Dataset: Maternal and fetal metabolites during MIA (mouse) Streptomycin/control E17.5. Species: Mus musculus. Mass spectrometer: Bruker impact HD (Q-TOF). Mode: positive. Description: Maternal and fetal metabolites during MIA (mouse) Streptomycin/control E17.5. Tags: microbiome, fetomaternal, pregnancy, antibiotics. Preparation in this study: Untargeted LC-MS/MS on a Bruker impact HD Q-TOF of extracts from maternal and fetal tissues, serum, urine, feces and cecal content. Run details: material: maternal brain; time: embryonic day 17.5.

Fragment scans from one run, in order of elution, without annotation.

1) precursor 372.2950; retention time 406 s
mz,intensity
79.0564,7
81.0690,4
95.0868,4
147.0635,8
167.0007,7
185.9488,3
245.1566,5
268.2961,11
269.3086,5
279.6894,4
280.8931,5
286.1045,6
288.2143,6
301.1603,4
302.1401,4
304.8820,4
311.2480,5
311.2892,6
313.3000,3
326.3000,15
329.0155,5
338.7654,5
339.2926,4
357.2295,6
357.3064,4
359.2581,6
368.3043,5
370.2563,5
370.3032,13
370.3739,12
372.2948,100

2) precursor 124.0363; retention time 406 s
mz,intensity
80.0495,93
84.9608,78
116.9721,100

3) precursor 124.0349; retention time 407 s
mz,intensity
80.0431,100
84.9612,73
109.0111,100

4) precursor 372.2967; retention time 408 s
mz,intensity
84.9596,8
127.0137,14
156.9134,12
177.0322,13
191.0058,10
203.2122,6
212.9558,10
222.9975,9
236.9852,14
265.2654,8
268.2989,11
284.9496,9
285.0964,8
288.0011,21
296.9165,7
303.1850,8
305.2553,11
308.2845,11
309.2058,6
309.2856,6
311.2985,18
324.3247,8
326.2450,7
326.2892,20
327.2950,17
330.9127,6
332.9967,7
337.1580,7
350.2548,9
356.0999,8
363.2302,8
369.1432,5
370.2193,11
370.3138,12
370.3640,10
372.2992,100

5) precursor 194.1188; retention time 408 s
mz,intensity
84.9606,12
116.9687,10
143.9830,10
152.1392,8
158.9791,9
161.0412,9
170.9685,8
173.1676,7
189.0461,8
191.0031,13
194.1208,100

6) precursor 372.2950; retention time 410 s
mz,intensity
86.9916,12
109.0773,9
117.0740,13
136.0687,16
143.9478,15
186.9497,15
218.1331,9
258.9608,11
268.2560,12
268.2992,44
279.1510,13
311.3043,26
312.2690,10
326.2988,12
327.2937,8
331.2648,13
332.1294,12
333.2083,15
335.1538,13
348.2750,16
349.8938,9
351.2531,7
353.8085,7
354.9180,9
355.2793,11
357.1370,11
357.2977,11
364.9544,13
370.2277,17
372.2925,100

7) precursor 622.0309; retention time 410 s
mz,intensity
103.0437,3
136.0650,3
167.0413,4
168.0072,3
184.0753,4
186.0712,3
187.9463,4
204.9784,4
212.0001,4
242.9326,3
245.9430,3
247.9342,6
266.2835,5
274.0863,3
331.9577,6
333.9455,5
343.3878,3
352.9415,3
354.9458,4
393.9755,3
413.9702,13
456.0514,3
475.9900,3
478.3403,5
496.0021,3
498.6595,3
540.0138,7
540.9809,3
556.2916,4
558.0000,3
576.3549,3
602.5065,5
619.3826,4
620.3674,5
620.4465,4
622.0298,100

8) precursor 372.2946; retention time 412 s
mz,intensity
85.0264,5
87.0275,4
88.0184,6
95.0873,7
111.1195,6
159.0270,7
176.9201,5
208.9992,5
222.9252,3
224.1048,7
264.0801,5
268.2852,13
298.9719,7
303.1938,12
305.0234,10
311.2637,7
312.2921,5
319.0056,5
326.2982,7
327.3015,4
328.3275,7
329.0980,4
340.2507,8
340.8675,8
347.0445,5
355.2636,12
356.2607,5
363.0468,5
368.4413,3
370.3442,7
370.3712,10
372.2946,100

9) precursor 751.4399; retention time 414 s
mz,intensity
115.0597,2
121.1054,3
146.9832,2
159.0623,2
183.9174,3
184.0760,17
185.0661,2
219.1385,2
219.1750,12
266.9712,3
283.2505,2
307.0425,2
319.2696,2
361.2650,2
394.2575,2
473.2460,3
478.3200,3
486.2863,2
577.5180,3
578.5092,2
606.5659,4
607.5399,2
654.1402,2
661.4446,3
677.0047,2
702.9159,3
711.9671,2
715.4551,2
730.0840,3
747.5953,5
748.4898,2
748.5294,4
748.5902,8
749.4176,3
749.6122,3
751.4393,100

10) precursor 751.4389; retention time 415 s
mz,intensity
119.0838,2
146.9848,5
184.0772,15
185.0288,3
219.1761,7
220.1777,6
256.0865,3
266.2657,2
313.2026,3
363.2924,5
366.1985,4
380.0583,3
422.0172,4
467.8822,3
478.3414,5
478.8097,3
501.0320,3
523.6206,3
543.8338,4
556.1662,3
577.5267,3
583.4273,3
606.5661,7
622.9281,4
642.4286,3
659.7763,3
661.0222,2
697.4827,3
705.8345,3
747.4749,3
747.5648,3
748.5210,5
748.5897,4
748.6283,3
749.4086,7
751.4399,100

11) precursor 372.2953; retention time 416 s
mz,intensity
83.0838,12
95.0853,15
111.1189,6
112.1213,7
197.0878,7
242.1335,4
244.2696,9
261.2657,6
268.2808,7
269.2928,4
270.2745,8
283.2424,5
284.2546,5
288.8272,4
295.2531,3
311.2627,6
311.3080,6
325.2546,6
326.2465,5
326.9215,5
327.2488,4
327.2958,10
328.0287,5
344.9566,9
350.2577,4
351.1217,9
354.9677,9
355.2656,8
356.9619,6
370.2889,4
372.2936,100

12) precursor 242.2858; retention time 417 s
mz,intensity
85.1011,16
132.9683,6
145.1517,6
148.0060,7
177.9095,5
192.9143,6
195.9014,6
200.1384,6
210.0585,6
242.2829,100

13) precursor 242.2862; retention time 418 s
mz,intensity
82.0204,6
132.9607,5
176.9927,7
184.1242,6
195.0724,7
198.2180,6
231.9449,7
235.8839,5
242.2879,100

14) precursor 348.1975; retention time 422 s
mz,intensity
95.0854,3
113.0632,3
133.1011,4
136.0638,2
183.1128,2
201.1403,2
203.1497,9
204.1481,5
217.0749,2
219.1340,3
219.1764,57
219.8254,2
220.1789,13
220.9478,3
235.0539,3
236.1128,3
237.9363,3
263.1347,6
270.9107,3
279.0849,2
281.1314,3
295.0896,2
305.2437,2
308.0244,2
317.1450,10
318.1402,2
323.1924,3
326.9143,2
329.2823,2
330.2705,2
335.1565,21
336.1518,7
338.2351,3
344.1218,3
346.1049,2
348.1973,100

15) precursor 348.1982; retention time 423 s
mz,intensity
98.9841,4
127.0072,3
136.0673,3
145.0189,3
145.0850,4
150.0650,3
193.0398,4
203.1470,8
204.0923,3
207.0750,5
211.0510,7
217.0685,3
219.0005,4
219.1111,5
219.1754,29
220.1822,5
234.9440,3
245.0537,3
247.0474,3
261.1832,3
263.1312,6
276.0756,5
281.1496,6
283.1383,3
296.0929,3
305.0923,4
305.2533,6
318.1404,4
323.1284,4
335.1592,16
336.1590,6
337.1481,3
339.1391,3
342.2852,3
346.2071,5
348.1987,100

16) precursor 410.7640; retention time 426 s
mz,intensity
84.9606,16
86.0984,34
121.0992,18
125.1091,14
162.9536,22
163.0179,45
167.0395,18
168.0022,15
184.0792,22
187.1535,17
202.0176,14
211.0681,18
223.0731,16
236.8881,18
241.0608,24
241.0790,19
277.2851,18
298.0181,24
313.2027,15
313.7113,16
331.2154,21
340.2357,16
341.1790,16
343.1953,82
344.1935,44
348.6944,20
349.2321,16
359.1548,17
359.2471,15
361.2056,100
363.2538,16
367.2030,21
392.7675,26
408.2269,25
408.7815,25
410.7626,29

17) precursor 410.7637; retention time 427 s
mz,intensity
86.0992,10
87.1008,8
109.1000,11
123.0419,9
136.9209,8
136.9359,8
137.1387,10
163.0167,19
184.0734,18
189.0290,10
205.0343,9
208.9790,11
229.0955,8
237.1198,9
240.0260,10
296.0748,15
299.1203,10
330.0131,13
331.1753,8
331.2119,11
339.2245,22
340.1976,11
341.2449,9
343.1951,100
343.3512,8
344.2020,12
344.7889,9
357.2422,14
361.1592,10
361.2028,64
362.2075,13
365.2536,9
367.1981,14
372.0145,11
400.7859,8
410.7639,37

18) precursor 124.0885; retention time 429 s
mz,intensity
83.0618,18
84.9577,14
93.9847,14
115.0331,17
124.0872,100

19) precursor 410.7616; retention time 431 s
mz,intensity
86.0957,34
114.9671,11
121.1017,10
132.9919,13
154.9403,12
163.0168,10
166.0655,15
180.9644,13
184.0700,21
186.0884,21
189.0442,13
197.0963,11
215.0990,18
216.9826,21
229.0777,15
230.0389,12
259.0687,12
259.2141,17
270.8388,13
310.9951,12
311.3267,10
331.2143,23
335.2118,13
339.2207,24
341.1505,12
343.1344,11
343.1921,100
344.2063,18
346.9879,12
347.1826,20
361.2053,88
362.2026,21
368.2000,18
386.2217,11
387.7726,13
408.7686,19

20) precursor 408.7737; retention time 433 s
mz,intensity
83.0831,11
85.0988,13
125.0020,15
135.0045,14
150.0951,16
159.0358,11
163.0167,26
165.0260,11
174.9584,13
177.0193,11
183.1166,12
184.0755,23
197.0506,12
210.1178,14
212.2303,14
215.9587,16
221.0157,11
235.1049,11
236.9873,10
294.3183,11
312.9894,10
331.2211,25
332.2133,19
343.1993,100
349.2244,29
350.2344,11
358.2072,11
360.1801,13
361.2078,52
361.3179,11
367.1855,20
385.1991,12
387.7545,15
395.7653,25
396.2628,13
396.7685,11

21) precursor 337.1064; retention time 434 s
mz,intensity
81.0703,9
82.9458,4
121.1016,6
173.1349,5
184.8956,7
228.9256,7
234.9084,7
234.9288,7
239.1266,4
250.2160,10
259.2140,10
281.0033,7
289.9364,6
316.9371,12
317.1454,10
319.8707,5
335.1844,4
337.1041,100

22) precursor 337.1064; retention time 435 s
mz,intensity
99.1199,4
124.1211,6
131.0037,6
140.0674,5
178.0846,5
197.1955,4
203.1795,4
216.8886,5
239.1617,5
265.8853,8
293.8500,5
313.2036,4
320.2769,4
335.2155,4
335.2554,10
337.1054,100

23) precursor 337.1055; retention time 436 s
mz,intensity
133.0628,4
149.1386,4
151.1002,9
167.1075,5
203.0255,5
207.0304,5
246.9622,5
254.1452,6
257.2505,5
269.9706,5
291.9190,5
292.1246,8
294.2381,6
295.6827,9
298.2726,5
305.1466,5
306.1308,4
310.8702,5
313.2188,4
313.3069,4
319.2883,4
331.2146,40
332.2221,5
335.2888,5
337.1032,100

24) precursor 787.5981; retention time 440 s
mz,intensity
86.0969,2
125.0002,4
184.0750,100
185.0779,15
186.0796,3
603.5383,2
605.5505,3
783.5724,18
784.5711,15
785.5830,4
787.6013,5

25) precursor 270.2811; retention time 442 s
mz,intensity
117.0726,9
171.1365,5
237.1852,7
242.1986,9
254.0790,5
270.2823,100

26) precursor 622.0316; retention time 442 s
mz,intensity
125.9921,3
144.0731,3
147.9421,3
184.0775,3
210.9253,3
228.9152,4
229.9233,3
243.9495,3
244.9462,3
245.9442,2
246.9183,5
247.9334,3
252.1585,3
263.0479,3
264.2894,3
267.0482,3
268.9677,2
289.9391,4
290.9298,3
298.3070,3
309.9550,3
311.0031,3
311.9469,3
331.9531,7
352.9530,2
475.9994,4
486.1105,3
494.0154,7
540.0057,11
558.0057,7
581.4020,3
601.1557,3
603.0826,2
620.3345,3
620.3812,4
622.0283,100

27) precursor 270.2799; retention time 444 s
mz,intensity
83.0445,71
95.0837,97
117.9574,94
127.0688,79
137.0473,68
199.0239,50
227.0055,100
242.1910,53

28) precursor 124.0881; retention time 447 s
mz,intensity
123.0565,100
124.0460,15
124.0870,15

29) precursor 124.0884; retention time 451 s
mz,intensity
80.0479,29
114.0207,15
115.9647,23
116.9666,17
124.0861,100

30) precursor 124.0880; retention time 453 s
mz,intensity
115.9675,42
124.0879,100

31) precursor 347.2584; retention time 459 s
mz,intensity
136.0653,17
143.9141,14
181.0314,10
283.0046,7
305.2436,7
323.0184,7
324.6686,8
345.3310,6
347.2576,100

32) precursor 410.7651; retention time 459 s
mz,intensity
86.0992,27
114.9677,11
125.0647,16
143.0047,13
163.0184,21
163.9969,13
174.9496,10
195.0791,20
197.9856,11
216.9785,10
229.0060,10
239.1679,10
245.0986,10
255.1410,14
277.1554,17
283.1463,10
313.1924,10
318.2320,15
322.2301,11
331.2081,10
335.0191,10
335.1100,15
339.2147,25
343.1948,74
354.1954,12
357.2333,30
358.1541,21
361.2031,100
362.7538,12
381.2308,10
392.7643,12
394.9897,10
408.1944,10
408.2586,16
408.7786,11
410.7693,60

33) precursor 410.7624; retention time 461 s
mz,intensity
86.0958,6
118.9212,5
148.0141,5
151.0126,6
156.8994,5
159.0471,5
169.1566,6
174.9391,5
181.0139,5
181.0685,6
184.0740,7
201.0025,7
205.0880,5
211.1386,5
215.0927,5
241.0688,7
241.9783,5
245.0867,6
252.2690,5
269.2808,6
318.8180,5
332.2246,6
333.2347,6
339.1964,5
339.2234,6
342.8670,10
343.1971,100
344.1960,15
351.0124,6
352.7977,7
357.2367,10
361.2086,51
362.2105,8
368.1969,8
384.1674,6
410.7601,50

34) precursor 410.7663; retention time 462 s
mz,intensity
86.0958,13
124.9996,14
137.0277,11
148.0146,9
155.0182,9
163.0223,33
166.0348,11
179.0286,12
181.0260,19
201.0427,12
207.1069,11
217.0044,11
224.1055,9
231.9512,12
239.2405,15
255.0541,9
265.0698,9
266.1538,10
294.1532,12
313.2095,10
333.2237,9
339.1595,12
339.1850,9
339.2185,22
340.2284,13
343.1963,80
344.2000,18
357.2367,22
358.1762,10
361.2034,67
362.2048,27
372.0589,10
381.6946,9
385.2344,10
391.2650,11
410.7633,100

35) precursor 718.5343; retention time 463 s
mz,intensity
95.0853,4
97.1034,4
123.1170,7
140.0764,4
149.1345,4
158.9900,4
183.0530,4
184.0752,17
203.1172,5
204.0883,5
247.2521,4
265.2432,6
273.1205,4
308.2809,4
313.2682,8
406.3284,5
410.7641,9
411.2639,6
414.0715,4
421.0922,5
460.7961,7
484.7428,5
530.1803,4
530.8461,6
551.0154,4
570.2639,4
575.0128,4
575.8150,6
577.3500,5
577.5212,100
578.5224,24
579.5175,4
580.5547,4
582.5582,4
586.9109,4
598.2008,4

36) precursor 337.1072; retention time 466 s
mz,intensity
144.9879,9
146.0153,9
153.9775,7
228.8972,12
249.0106,11
261.9720,14
270.9769,8
279.2727,7
300.8627,8
305.2508,7
332.8293,11
333.1215,7
335.2219,8
337.1051,100

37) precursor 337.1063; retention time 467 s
mz,intensity
83.0228,6
85.1024,10
140.0634,7
152.0568,5
167.0400,13
261.8951,5
305.8160,8
307.2873,7
310.8434,5
311.9497,5
312.8352,4
317.1415,6
317.2031,8
319.3009,7
321.2189,7
332.2212,6
335.1256,6
335.1608,8
335.1888,8
335.2224,7
337.1092,100

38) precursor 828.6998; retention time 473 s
mz,intensity
87.0487,6
109.1051,7
129.0565,7
145.0849,6
146.9823,5
166.0963,6
184.0739,42
247.2475,5
249.2633,7
252.2700,34
253.2687,10
264.2703,100
265.2733,11
378.2905,5
424.3690,6
477.9531,7
544.2062,5
625.5098,7
630.5399,6
630.6175,29
631.6208,12
632.6178,9
633.6355,7
647.4973,8
648.6131,14
649.6359,14
704.3722,6
771.5005,6
772.4906,10
807.3845,6
810.6730,36
811.6219,10
811.6809,17
812.6950,5
824.6049,5
825.0721,6

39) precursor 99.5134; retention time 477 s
mz,intensity
88.0259,97
97.0096,100

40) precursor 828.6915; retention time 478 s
mz,intensity
86.0986,5
87.0465,8
146.9791,8
163.0587,5
184.0750,48
244.0956,5
252.2744,10
264.2701,100
265.2725,19
282.2809,7
283.2839,5
306.9821,5
311.2263,5
366.3618,7
384.3922,6
385.3821,8
425.2498,5
506.3624,5
519.3118,5
605.5522,5
618.6285,8
630.6191,21
631.6277,10
632.6242,6
647.4579,5
647.5016,12
648.6320,26
649.6166,8
666.6454,8
684.1251,6
751.4472,6
771.5194,8
790.1367,6
806.3837,6
810.6732,45
811.6774,35
